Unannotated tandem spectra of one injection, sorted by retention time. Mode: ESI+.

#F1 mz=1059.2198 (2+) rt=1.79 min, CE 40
strong (>30%): 184.073 1059.216
medium (5-30%): 262.956 506.360 524.370 797.536 1490.960 2013.364 2014.320 2015.298

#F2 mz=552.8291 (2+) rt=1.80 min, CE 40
strong (>30%): 86.097 104.107 184.073 506.359
medium (5-30%): 125.000 524.371 525.260 525.371 580.289 581.288

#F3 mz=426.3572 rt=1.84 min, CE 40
strong (>30%): 85.029 426.356
medium (5-30%): 60.082
weak (<5%): 57.071 60.084 69.071 81.070 88.113 95.086 367.282

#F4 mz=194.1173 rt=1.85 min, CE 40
strong (>30%): 135.044 194.117
medium (5-30%): 58.066 107.049
weak (<5%): 59.074 148.111 149.059 152.071 167.218 176.106

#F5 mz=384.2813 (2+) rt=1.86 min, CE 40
strong (>30%): 102.092 173.132 384.282
medium (5-30%): 81.070 84.081 87.045 88.112 123.117 485.356 538.250

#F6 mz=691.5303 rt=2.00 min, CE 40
strong (>30%): 691.529
weak (<5%): 60.071 119.937 219.880 308.358 369.221 388.655 406.049 453.296 480.922

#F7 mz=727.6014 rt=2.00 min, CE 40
strong (>30%): 59.061
medium (5-30%): 184.074

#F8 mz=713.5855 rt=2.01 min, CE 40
strong (>30%): 51.992 55.953 126.097 138.971 240.903 298.945

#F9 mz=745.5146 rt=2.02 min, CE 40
strong (>30%): 295.193 313.204 331.214 415.236
medium (5-30%): 56.966 68.892 369.230 387.240 625.471
weak (<5%): 673.155

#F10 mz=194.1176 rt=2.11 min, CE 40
strong (>30%): 135.044 194.117
medium (5-30%): 58.066 107.050 149.060
weak (<5%): 69.954 111.018 148.112 152.070 152.107

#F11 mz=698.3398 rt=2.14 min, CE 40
strong (>30%): 57.071 68.878 99.026 122.124 147.143 178.202 303.021 511.821 653.287

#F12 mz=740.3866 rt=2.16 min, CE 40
strong (>30%): 88.113
weak (<5%): 60.095 80.460 95.420 103.243 162.514 184.073 187.005 189.646 206.480

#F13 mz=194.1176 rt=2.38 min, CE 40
strong (>30%): 135.044 194.117
medium (5-30%): 58.066 107.049
weak (<5%): 148.111 149.060 152.070 161.207 164.999 176.107

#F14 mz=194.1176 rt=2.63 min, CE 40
strong (>30%): 135.044 194.117
medium (5-30%): 58.066 107.050 176.106
weak (<5%): 133.064 148.112 185.124

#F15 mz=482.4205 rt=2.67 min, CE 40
strong (>30%): 85.029 482.418
medium (5-30%): 60.082 89.060 283.175
weak (<5%): 57.034 57.071 67.055 88.112 133.086

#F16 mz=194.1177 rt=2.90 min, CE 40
strong (>30%): 135.044 194.117
medium (5-30%): 58.066 107.049
weak (<5%): 119.084 134.097 148.111 149.060 152.070

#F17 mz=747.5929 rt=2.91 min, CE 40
strong (>30%): 747.591
weak (<5%): 69.009 79.095 151.815 163.208 407.292 425.737 680.403

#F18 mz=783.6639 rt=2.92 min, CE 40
strong (>30%): 59.061

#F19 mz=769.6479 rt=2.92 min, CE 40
strong (>30%): 58.146 59.757 83.796 96.902 167.427 229.237

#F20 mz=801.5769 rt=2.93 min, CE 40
strong (>30%): 323.225 341.236 443.266
medium (5-30%): 56.966 359.246 397.261 415.270 681.534
weak (<5%): 131.001 149.012

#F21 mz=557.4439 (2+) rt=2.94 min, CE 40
strong (>30%): 378.288
medium (5-30%): 112.028 131.002 149.012 223.048 245.158 323.224 341.236 359.246 378.789

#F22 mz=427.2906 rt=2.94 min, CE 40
strong (>30%): 133.034 161.029 427.288
medium (5-30%): 103.024 143.019 151.045
weak (<5%): 85.029 115.024 131.019 331.989

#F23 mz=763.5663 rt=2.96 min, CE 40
strong (>30%): 245.129 333.951 333.993 629.891 633.498 635.737 763.561
medium (5-30%): 64.077 597.042 681.418

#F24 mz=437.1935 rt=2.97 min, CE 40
strong (>30%): 437.192
medium (5-30%): 303.121
weak (<5%): 82.950 153.003 269.202

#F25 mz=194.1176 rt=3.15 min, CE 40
strong (>30%): 135.044 194.117
medium (5-30%): 58.066 107.049 148.112 149.059 152.071 176.107
weak (<5%): 62.976 69.955

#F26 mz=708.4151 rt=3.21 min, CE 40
strong (>30%): 88.113

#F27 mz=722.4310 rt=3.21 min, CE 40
strong (>30%): 102.128
medium (5-30%): 60.082
weak (<5%): 85.102

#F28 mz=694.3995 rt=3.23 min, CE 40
strong (>30%): 74.097
weak (<5%): 57.071

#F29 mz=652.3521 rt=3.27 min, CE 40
strong (>30%): 68.887 68.890 88.112 102.128 201.013 223.051 381.119 388.014 539.236 621.306

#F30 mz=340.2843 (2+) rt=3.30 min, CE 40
strong (>30%): 58.066 123.117 283.262 340.284
medium (5-30%): 57.071 81.070 84.081 102.092 140.143 258.169

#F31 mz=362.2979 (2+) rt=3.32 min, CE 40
strong (>30%): 102.092 123.117 362.297
medium (5-30%): 62.061 81.070 84.081 283.263 302.195 340.320 540.428

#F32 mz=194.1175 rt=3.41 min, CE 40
strong (>30%): 135.044 194.117
medium (5-30%): 58.066 107.049 176.107
weak (<5%): 124.075 134.096 149.060 167.995

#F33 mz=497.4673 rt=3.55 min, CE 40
strong (>30%): 88.113

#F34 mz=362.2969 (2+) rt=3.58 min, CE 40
strong (>30%): 283.262 312.252 362.297
medium (5-30%): 57.071 81.070 84.081 102.092 123.117 202.107 340.320

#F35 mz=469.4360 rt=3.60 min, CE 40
strong (>30%): 60.082 72.045 89.060 154.122 393.979

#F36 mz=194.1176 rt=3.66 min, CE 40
strong (>30%): 135.044 194.117
medium (5-30%): 58.066 107.049 148.111 149.060 176.106
weak (<5%): 105.070 133.065 152.070

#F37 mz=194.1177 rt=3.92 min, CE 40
strong (>30%): 135.044 194.117
medium (5-30%): 58.066 107.049 148.112 176.106
weak (<5%): 69.953 133.065 134.096 152.071

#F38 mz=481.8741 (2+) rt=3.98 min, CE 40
strong (>30%): 481.872
medium (5-30%): 81.070 84.081 102.092 123.117 140.143 145.049 202.107 283.262 340.320

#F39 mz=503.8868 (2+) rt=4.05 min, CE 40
strong (>30%): 102.092 503.885
medium (5-30%): 81.070 84.081 123.117 145.049 202.107 283.262 340.320 585.376

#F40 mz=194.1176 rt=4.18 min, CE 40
strong (>30%): 135.044 194.117
medium (5-30%): 58.066 107.050 148.112 176.106
weak (<5%): 134.095 149.059 152.070

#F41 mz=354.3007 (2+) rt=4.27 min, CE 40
strong (>30%): 58.066 103.076 311.294 354.299
medium (5-30%): 59.050 81.070 102.092 123.117 258.170 368.351

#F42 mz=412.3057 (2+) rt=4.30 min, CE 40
strong (>30%): 81.070 123.117 145.049 202.107 283.262 340.320 412.305
medium (5-30%): 84.081 102.092 540.426

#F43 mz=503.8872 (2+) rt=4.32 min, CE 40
strong (>30%): 503.885
medium (5-30%): 81.070 84.081 102.092 123.117 145.049 202.107 283.262 340.320 585.374

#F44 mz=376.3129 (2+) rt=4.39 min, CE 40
strong (>30%): 102.092 123.117 311.293 376.313
medium (5-30%): 57.071 62.061 81.070 84.081 302.195 368.351

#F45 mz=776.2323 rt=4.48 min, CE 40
strong (>30%): 73.048 91.058 184.074 225.042 285.009 299.061 355.069 359.028 371.100 429.086

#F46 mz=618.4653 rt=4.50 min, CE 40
strong (>30%): 88.113
medium (5-30%): 102.128
weak (<5%): 171.032 191.872

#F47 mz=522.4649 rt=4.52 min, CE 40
strong (>30%): 88.113
weak (<5%): 98.985

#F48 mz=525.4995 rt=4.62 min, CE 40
strong (>30%): 88.113
weak (<5%): 52.190 82.709 114.733 210.023 222.735 246.641 266.363 389.592 438.620

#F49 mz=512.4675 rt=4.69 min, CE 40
strong (>30%): 85.029 512.463
medium (5-30%): 60.081 89.060
weak (<5%): 71.087 85.102 88.113 133.086 144.102 283.262

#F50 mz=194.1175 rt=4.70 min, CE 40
strong (>30%): 135.044 194.117
medium (5-30%): 58.066 107.049
weak (<5%): 57.936 133.064 134.097 148.112 149.059 176.106

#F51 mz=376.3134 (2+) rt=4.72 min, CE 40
strong (>30%): 311.294 326.268 376.313
medium (5-30%): 81.070 84.081 102.092 123.117 145.049 202.107 368.352

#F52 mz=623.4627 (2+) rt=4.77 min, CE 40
strong (>30%): 91.055 93.070 95.086 102.092 123.117 140.143 145.049 202.107 283.263 340.322

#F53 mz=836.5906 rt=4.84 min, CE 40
strong (>30%): 184.073
medium (5-30%): 86.097 125.000 778.536
weak (<5%): 60.082 71.074 98.985 104.107

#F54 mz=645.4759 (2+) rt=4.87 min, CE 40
strong (>30%): 102.092 645.476
medium (5-30%): 95.086 123.117 202.107 283.263 340.320 868.540 1106.779
weak (<5%): 284.185

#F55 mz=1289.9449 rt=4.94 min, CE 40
strong (>30%): 102.092 1289.943
medium (5-30%): 123.117 202.107 283.263 340.320
weak (<5%): 128.107 145.049 385.270 750.531

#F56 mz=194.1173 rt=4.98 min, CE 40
strong (>30%): 135.044 194.117
medium (5-30%): 58.066 107.050 133.065 148.112
weak (<5%): 122.097 149.060 152.070 176.107

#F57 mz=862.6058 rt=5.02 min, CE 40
strong (>30%): 184.073
medium (5-30%): 86.097 125.000 804.553
weak (<5%): 60.082 68.956 71.074 98.985

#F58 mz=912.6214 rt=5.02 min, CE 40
strong (>30%): 86.097 184.073
medium (5-30%): 125.000 827.533 854.559
weak (<5%): 71.074 98.984 104.107 146.981 768.462

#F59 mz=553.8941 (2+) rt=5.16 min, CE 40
strong (>30%): 81.070 84.081 102.092 145.049 202.107 283.263 340.320 553.894
medium (5-30%): 99.044 123.117

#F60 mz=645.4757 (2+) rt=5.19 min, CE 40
strong (>30%): 645.475
medium (5-30%): 102.092 123.117 145.049 184.169 202.107 283.263 284.185 285.181 340.320

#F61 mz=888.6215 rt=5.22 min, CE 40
strong (>30%): 184.073
medium (5-30%): 86.097 125.000 830.567
weak (<5%): 71.074 98.985 104.107

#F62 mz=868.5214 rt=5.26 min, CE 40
strong (>30%): 86.097 162.955 184.073 809.447
medium (5-30%): 71.074 185.076 293.816 685.459 762.322 868.514

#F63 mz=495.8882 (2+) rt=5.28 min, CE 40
strong (>30%): 495.888
medium (5-30%): 81.070 84.081 102.092 123.117 140.143 145.049 202.107 311.294 368.351

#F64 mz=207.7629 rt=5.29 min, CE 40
strong (>30%): 119.039 123.148

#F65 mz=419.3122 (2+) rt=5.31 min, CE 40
strong (>30%): 81.070 102.092 123.117 159.065 216.123 283.263 312.252 340.321 419.312
medium (5-30%): 84.081

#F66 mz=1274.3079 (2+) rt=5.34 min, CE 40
strong (>30%): 184.073 550.327 1274.307
medium (5-30%): 502.327 551.333 830.567 1133.687 1134.194 1997.255 1998.276

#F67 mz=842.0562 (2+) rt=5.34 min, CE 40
strong (>30%): 184.073 550.333
medium (5-30%): 124.999 502.329 793.476 830.562 852.550 1071.263 1486.345 1593.435

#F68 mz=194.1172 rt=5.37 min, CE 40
strong (>30%): 135.044 194.117
medium (5-30%): 58.066 107.049 149.059 176.108
weak (<5%): 107.928 148.111 165.191

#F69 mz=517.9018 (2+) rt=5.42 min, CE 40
strong (>30%): 102.092 517.901
medium (5-30%): 81.070 84.081 123.117 145.049 202.107 311.293 368.352 585.372

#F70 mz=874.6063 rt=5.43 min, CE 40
strong (>30%): 86.097 184.073
medium (5-30%): 125.000 830.564
weak (<5%): 65.003 246.200 423.154 486.325 735.243

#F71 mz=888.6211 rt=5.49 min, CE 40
strong (>30%): 184.073
medium (5-30%): 86.097 125.000 830.565
weak (<5%): 71.074 98.985 104.107

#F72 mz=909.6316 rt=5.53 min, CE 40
strong (>30%): 88.113
medium (5-30%): 184.073
weak (<5%): 86.097 623.501

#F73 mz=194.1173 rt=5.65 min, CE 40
strong (>30%): 135.044 194.117
medium (5-30%): 58.066 107.049 148.112 152.071
weak (<5%): 132.159 133.064 149.060

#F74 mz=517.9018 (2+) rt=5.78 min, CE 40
strong (>30%): 84.081 102.092 517.901
medium (5-30%): 81.070 123.117 184.169 202.106 284.184 311.293 368.352

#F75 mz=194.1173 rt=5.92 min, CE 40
strong (>30%): 135.044 194.117
medium (5-30%): 58.066 107.049 134.096 176.107
weak (<5%): 67.932 105.070 148.112 149.060

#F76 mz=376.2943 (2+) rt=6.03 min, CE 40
strong (>30%): 73.029 81.071 123.117 130.086 283.262 340.320 376.294
medium (5-30%): 84.081 102.091 540.423

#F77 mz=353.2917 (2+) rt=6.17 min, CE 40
strong (>30%): 202.107 312.253
medium (5-30%): 57.071 81.070 84.081 102.092 123.117 145.050 283.262 312.755

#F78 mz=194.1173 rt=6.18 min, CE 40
strong (>30%): 135.044 194.117
medium (5-30%): 58.066 107.049 148.112 176.107
weak (<5%): 133.065 134.097 149.059

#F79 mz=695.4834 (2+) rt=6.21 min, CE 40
strong (>30%): 202.107 695.484
medium (5-30%): 102.092 123.117 145.049 283.263 340.320
weak (<5%): 96.581 99.044 1106.766

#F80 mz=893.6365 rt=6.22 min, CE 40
strong (>30%): 88.113
medium (5-30%): 184.073
weak (<5%): 86.097 102.055 649.522

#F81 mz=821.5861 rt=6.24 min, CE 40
strong (>30%): 184.073
medium (5-30%): 86.097 125.000 185.077
weak (<5%): 60.082 71.074 87.100 98.984 104.107 198.089

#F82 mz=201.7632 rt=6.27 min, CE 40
strong (>30%): 86.097 141.135 142.120 182.117

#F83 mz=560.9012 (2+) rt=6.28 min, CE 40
strong (>30%): 81.070 84.081 102.092 123.117 216.122 283.262 340.320 560.901
medium (5-30%): 159.065 202.108

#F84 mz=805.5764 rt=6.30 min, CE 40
strong (>30%): 184.074 187.234 331.704 383.203 524.188 652.538

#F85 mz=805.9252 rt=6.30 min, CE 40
strong (>30%): 184.073
medium (5-30%): 86.097 125.000
weak (<5%): 60.082 71.074 98.984

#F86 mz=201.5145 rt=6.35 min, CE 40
strong (>30%): 50.732 69.616 85.804 86.951 107.027

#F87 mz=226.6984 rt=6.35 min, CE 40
strong (>30%): 135.064 142.073 143.826 177.111

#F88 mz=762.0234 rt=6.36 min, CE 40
strong (>30%): 86.097 124.999 184.073 732.717
medium (5-30%): 112.094 206.245 279.145 314.072

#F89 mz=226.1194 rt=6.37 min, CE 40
strong (>30%): 86.097 125.000 184.073 226.121

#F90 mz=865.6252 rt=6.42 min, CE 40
strong (>30%): 86.097 184.073
medium (5-30%): 125.000 185.076 807.570
weak (<5%): 60.082 71.074 87.100 98.985 104.107

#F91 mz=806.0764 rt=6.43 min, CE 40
strong (>30%): 184.073
medium (5-30%): 86.097 125.000
weak (<5%): 60.082 71.074 98.985

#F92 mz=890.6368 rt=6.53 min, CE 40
strong (>30%): 86.097 184.073
medium (5-30%): 125.000 832.582
weak (<5%): 71.074 98.985 104.107

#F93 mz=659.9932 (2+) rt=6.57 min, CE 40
strong (>30%): 102.092 659.993
medium (5-30%): 123.117 145.049 202.107 284.185 311.294 368.351 369.356 1135.793

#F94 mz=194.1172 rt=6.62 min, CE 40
strong (>30%): 135.044 194.117
medium (5-30%): 58.066 107.049 149.059 152.070 176.107
weak (<5%): 148.111 149.121 164.059

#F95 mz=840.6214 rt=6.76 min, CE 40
strong (>30%): 184.073
medium (5-30%): 86.097 125.000 651.536 782.565
weak (<5%): 60.082 67.055 71.074 91.055 98.985

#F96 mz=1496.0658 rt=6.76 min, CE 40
strong (>30%): 184.073 732.553
medium (5-30%): 125.000

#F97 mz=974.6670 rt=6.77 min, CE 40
strong (>30%): 88.113
weak (<5%): 627.531

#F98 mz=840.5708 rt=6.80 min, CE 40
strong (>30%): 184.073
medium (5-30%): 86.097 125.000 651.533 782.568
weak (<5%): 60.082 67.055 71.074 91.055 98.984

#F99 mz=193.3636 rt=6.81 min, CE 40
strong (>30%): 51.483 57.800 81.070 90.728 95.305

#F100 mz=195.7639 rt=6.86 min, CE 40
strong (>30%): 68.349 96.589
medium (5-30%): 55.774 79.742 129.002

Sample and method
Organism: Mus musculus
Mass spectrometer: Thermo Q Exactive Plus Orbitrap
Method: positive ion mode, reversed phase C18
Treatment: transverse aortic constriction
Genotype: Fgf21 floxed control (wild type)
Material: heart
Time: 3 days post-surgery
Sample: timepoint: 3 Days
Dataset: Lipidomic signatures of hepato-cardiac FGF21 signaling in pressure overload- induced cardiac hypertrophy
